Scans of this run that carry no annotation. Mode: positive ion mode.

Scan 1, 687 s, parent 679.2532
#mz;INTENSITY
284.862;68
297.957;111
298.964;65
337.105;583
338.116;68
365.090;81
365.139;1000
366.153;179
367.811;81
382.086;72
391.813;65
441.302;72
463.771;91
487.276;68
552.884;75
562.699;111
594.176;147
596.678;81
606.828;72
611.770;137
616.666;68
630.537;107
631.696;88
640.971;68
641.704;91
646.585;121
658.968;91
660.750;65

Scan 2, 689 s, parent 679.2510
#mz;INTENSITY
105.033;137
149.057;70
192.997;74
337.111;451
338.104;74
339.101;60
365.093;67
365.136;1000
366.124;147
366.148;288
374.847;60
416.812;74
443.921;84
458.913;77
492.728;90
505.718;64
510.223;87
516.771;87
559.740;67
560.884;84
573.865;80
608.997;107
612.678;80
616.613;64
629.823;77
633.153;87
634.863;80
672.766;70

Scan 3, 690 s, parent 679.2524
#mz;INTENSITY
105.033;71
149.057;81
163.078;74
243.098;136
266.995;81
296.145;94
336.853;91
337.105;689
338.095;113
365.135;1000
366.130;120
367.124;117
370.842;71
374.981;71
419.775;61
428.831;71
464.774;133
477.416;107
490.901;65
508.719;71
531.730;87
537.665;84
540.680;71
591.557;110
608.573;68
623.330;65
633.886;152
672.960;61

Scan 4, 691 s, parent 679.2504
#mz;INTENSITY
97.030;74
97.063;49
105.031;87
149.060;91
165.128;55
212.055;83
324.803;64
337.109;487
338.110;198
365.136;1000
366.135;160
406.818;47
435.780;57
458.809;51
468.799;72
519.760;45
540.714;55
570.257;45
572.782;68
587.701;53
611.664;55
615.739;51
616.955;57
617.934;49
631.864;49
633.186;47
641.663;60
652.685;51

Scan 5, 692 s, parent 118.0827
#mz;INTENSITY
76.931;176
87.003;78
94.945;70
112.982;86
118.085;1000

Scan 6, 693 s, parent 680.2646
#mz;INTENSITY
163.087;89
337.104;512
337.364;70
338.052;50
338.108;130
365.094;132
365.137;1000
366.140;298
367.142;77
378.134;72
397.103;50
433.789;55
450.831;55
460.439;50
488.837;48
498.921;70
525.351;50
557.647;96
562.724;53
569.449;96
604.775;53
609.414;75
616.555;62
620.337;50
621.661;50
637.532;50
640.671;53
642.890;176

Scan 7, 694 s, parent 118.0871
#mz;INTENSITY
82.931;89
118.085;1000

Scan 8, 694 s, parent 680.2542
#mz;INTENSITY
116.997;43
144.108;57
183.095;51
262.890;45
337.104;597
337.812;45
348.866;41
365.136;1000
366.139;130
453.800;67
464.723;87
469.387;51
486.251;45
515.544;67
516.707;77
525.800;51
542.249;83
550.702;57
617.040;45
642.651;59

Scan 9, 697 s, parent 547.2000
#mz;INTENSITY
79.054;116
95.009;76
133.972;102
149.058;96
169.039;129
233.080;99
321.769;79
337.104;1000
338.100;162
348.949;73
353.024;66
358.783;102
401.075;79
404.805;73
406.848;73
415.112;79
416.973;73
417.068;66
426.820;119
441.107;89
451.056;83
456.288;86
463.562;92
486.817;66
494.854;89
497.665;89
507.848;66
527.023;175

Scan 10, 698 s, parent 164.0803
#mz;INTENSITY
90.944;77
91.053;87
94.948;161
105.032;1000
106.036;148
119.001;61
124.094;129
140.994;93
164.078;717

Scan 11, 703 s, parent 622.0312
#mz;INTENSITY
131.963;36
206.969;37
207.939;31
244.932;48
261.114;34
262.932;34
289.940;45
333.953;51
336.955;40
388.847;31
391.775;36
395.955;43
411.989;34
414.987;33
435.975;47
440.920;33
475.980;60
476.009;47
477.977;36
479.893;38
496.196;51
521.939;53
540.002;145
546.205;38
591.342;61
595.964;36
618.005;33
622.026;1000

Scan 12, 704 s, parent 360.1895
#mz;INTENSITY
105.031;145
163.075;1000
164.081;220
314.870;90
344.147;47

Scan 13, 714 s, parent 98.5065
#mz;INTENSITY
87.002;1000
90.949;302
96.009;491

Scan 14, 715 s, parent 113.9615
#mz;INTENSITY
90.947;920
100.942;153
108.957;544
113.964;1000

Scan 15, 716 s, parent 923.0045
#mz;INTENSITY
212.915;41
227.926;34
229.922;72
245.936;44
247.934;209
250.911;70
258.962;38
319.929;45
321.929;88
339.938;49
341.936;61
342.918;63
433.942;53
451.955;29
453.947;122
454.936;31
543.957;30
545.976;35
563.966;91
565.959;96
566.948;31
657.975;36
677.975;349
678.980;61
789.990;595
790.988;99
923.012;1000

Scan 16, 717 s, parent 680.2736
#mz;INTENSITY
186.885;44
233.082;55
337.033;49
337.106;650
338.112;194
339.112;66
365.137;1000
366.139;282
367.140;81
374.810;49
609.061;47
633.315;50
636.616;43

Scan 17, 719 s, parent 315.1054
#mz;INTENSITY
105.033;111
149.060;1000
150.064;129

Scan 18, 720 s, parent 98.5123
#mz;INTENSITY
74.950;86
86.001;90
87.003;1000
90.946;74
96.009;906

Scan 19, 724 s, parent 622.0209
#mz;INTENSITY
182.969;63
239.930;66
243.940;52
250.914;70
269.939;63
287.940;56
296.883;54
329.957;122
330.888;61
331.953;68
366.143;66
452.794;61
457.353;80
467.915;66
471.170;70
473.341;56
477.983;85
484.341;61
487.850;96
540.010;85
558.463;54
559.055;101
561.011;54
563.336;54
592.331;70
601.927;54
614.676;75
622.029;1000

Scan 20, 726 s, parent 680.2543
#mz;INTENSITY
203.953;44
337.103;442
338.112;90
339.111;44
352.831;40
365.138;1000
366.134;191
367.138;61
449.076;54
658.724;52

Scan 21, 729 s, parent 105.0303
#mz;INTENSITY
77.036;53
95.051;113
105.033;1000

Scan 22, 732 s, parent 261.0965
#mz;INTENSITY
83.052;1000
105.031;963
139.081;1000
149.056;666
162.963;630
168.921;852
216.915;889
254.955;778

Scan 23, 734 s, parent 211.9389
#mz;INTENSITY
105.033;404
149.059;1000
150.063;122
170.913;68

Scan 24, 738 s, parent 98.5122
#mz;INTENSITY
80.975;150
87.003;1000
96.009;869

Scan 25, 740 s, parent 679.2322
#mz;INTENSITY
337.104;349
338.112;76
365.135;1000
366.134;133

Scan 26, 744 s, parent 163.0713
#mz;INTENSITY
77.038;45
105.032;697
138.010;45
139.990;36
163.074;1000

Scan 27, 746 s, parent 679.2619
#mz;INTENSITY
105.033;81
149.053;45
194.050;53
285.064;42
336.983;48
337.105;963
338.054;42
338.103;190
352.829;67
365.061;67
365.136;1000
366.140;246
370.212;43
578.891;45
579.642;57
620.869;53

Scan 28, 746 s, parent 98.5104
#mz;INTENSITY
77.995;159
84.004;152
87.003;1000
96.004;189
97.010;177

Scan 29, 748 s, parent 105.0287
#mz;INTENSITY
77.037;209
97.008;163
105.032;1000

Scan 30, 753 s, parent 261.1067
#mz;INTENSITY
90.924;59
103.077;50
105.032;76
106.062;39
129.081;50
136.932;37
148.988;37
172.950;46
188.932;44
196.911;39
214.930;87
215.018;68
243.021;68
245.221;43
246.980;30
254.015;37
255.911;44
261.111;1000

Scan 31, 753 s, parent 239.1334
#mz;INTENSITY
105.005;55
105.033;700
106.035;67
117.934;58
149.066;67
163.037;76
163.075;1000
175.146;79
179.005;58
188.923;118
193.926;55
195.044;79
206.929;79
206.968;73
209.907;79
210.952;115
215.026;52
220.906;91
220.994;61
225.953;103
232.971;64
233.915;70

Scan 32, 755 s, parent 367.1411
#mz;INTENSITY
365.063;69
365.137;1000
367.142;161

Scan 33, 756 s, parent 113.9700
#mz;INTENSITY
90.947;1000
100.942;233
108.956;118

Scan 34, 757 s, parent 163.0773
#mz;INTENSITY
77.037;43
97.967;40
99.046;33
105.034;564
106.033;43
117.052;36
117.981;97
122.058;43
133.969;38
134.955;43
139.982;31
163.075;1000

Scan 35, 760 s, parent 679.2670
#mz;INTENSITY
337.103;362
338.108;68
365.136;1000
366.136;186
367.149;46

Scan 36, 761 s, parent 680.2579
#mz;INTENSITY
79.068;60
149.061;41
163.077;51
204.044;44
291.095;41
337.105;664
338.104;47
340.120;42
342.948;44
359.320;45
364.940;57
365.135;1000
366.138;394
367.139;86
368.451;54
492.700;41
554.736;50
575.720;48
599.508;44
609.199;41

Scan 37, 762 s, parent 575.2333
#mz;INTENSITY
98.058;56
105.030;65
157.110;80
163.079;121
195.013;80
233.083;112
261.108;249
288.952;62
313.052;83
331.785;77
337.105;819
338.112;213
360.360;65
364.892;101
365.136;1000
366.135;317
390.975;104
418.086;62
427.102;89
448.759;62
454.036;183
454.267;89
486.419;83
511.503;65
522.487;92
535.110;68
572.880;68
572.935;80

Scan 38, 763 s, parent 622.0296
#mz;INTENSITY
106.037;42
125.985;41
149.058;39
170.961;47
204.956;36
223.050;39
229.973;38
241.941;41
244.924;47
245.956;52
247.929;38
283.022;36
337.098;108
379.063;57
458.832;44
461.972;38
475.996;72
487.731;55
490.432;62
515.572;51
521.286;64
535.367;38
539.973;47
540.003;39
571.519;52
578.902;42
592.946;41
622.026;1000

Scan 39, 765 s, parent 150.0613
#mz;INTENSITY
77.040;101
84.960;81
105.034;980
106.036;98
123.962;52
126.973;61
141.946;46
150.062;1000

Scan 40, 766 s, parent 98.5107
#mz;INTENSITY
82.996;69
87.004;841
96.009;1000
97.008;74

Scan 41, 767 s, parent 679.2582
#mz;INTENSITY
337.104;591
338.107;48
365.137;1000
366.140;533

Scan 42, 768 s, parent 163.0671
#mz;INTENSITY
102.058;114
105.032;1000
117.938;61
117.978;61
139.983;47

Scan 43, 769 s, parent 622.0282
#mz;INTENSITY
183.989;58
201.961;42
204.976;50
215.025;60
215.923;42
218.966;48
233.896;54
242.931;42
287.942;104
294.915;44
324.765;50
332.927;44
337.107;69
373.964;52
393.970;62
397.379;52
420.774;62
421.083;46
446.286;58
477.969;50
487.373;56
493.217;50
521.573;56
540.004;83
542.278;71
561.998;63
566.264;50
622.031;1000

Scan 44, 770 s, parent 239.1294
#mz;INTENSITY
95.051;46
105.034;406
106.041;62
106.996;48
133.088;66
158.011;59
160.947;70
163.077;1000
164.084;51
170.915;180
186.932;46
188.885;48
188.927;105
214.923;90
216.062;66
216.979;59
219.999;42

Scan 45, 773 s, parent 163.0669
#mz;INTENSITY
77.040;162
82.906;101
95.050;142
100.991;132
105.032;1000
135.055;107

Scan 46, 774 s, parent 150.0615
#mz;INTENSITY
84.956;67
87.907;120
89.941;70
95.052;73
105.032;962
106.035;82
126.972;181
127.003;79
132.002;117
140.948;120
145.007;58
147.959;56
150.064;1000

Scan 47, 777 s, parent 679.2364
#mz;INTENSITY
299.832;44
337.032;43
337.103;577
338.108;100
365.136;1000
366.136;225
367.144;60
396.789;55
399.017;47

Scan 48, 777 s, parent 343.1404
#mz;INTENSITY
105.034;300
149.060;101
163.075;1000
164.077;156

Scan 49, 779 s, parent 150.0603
#mz;INTENSITY
77.039;71
83.083;56
89.061;61
105.033;603
106.036;124
117.012;63
132.004;78
146.034;68
150.064;1000

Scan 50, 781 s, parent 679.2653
#mz;INTENSITY
163.078;45
337.107;656
338.111;172
365.052;40
365.134;1000
366.139;202
366.242;47
383.861;41
459.429;41
669.629;47

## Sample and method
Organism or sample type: Homo sapiens
MS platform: maXis
Material: feces
Title: Danone fermentation study
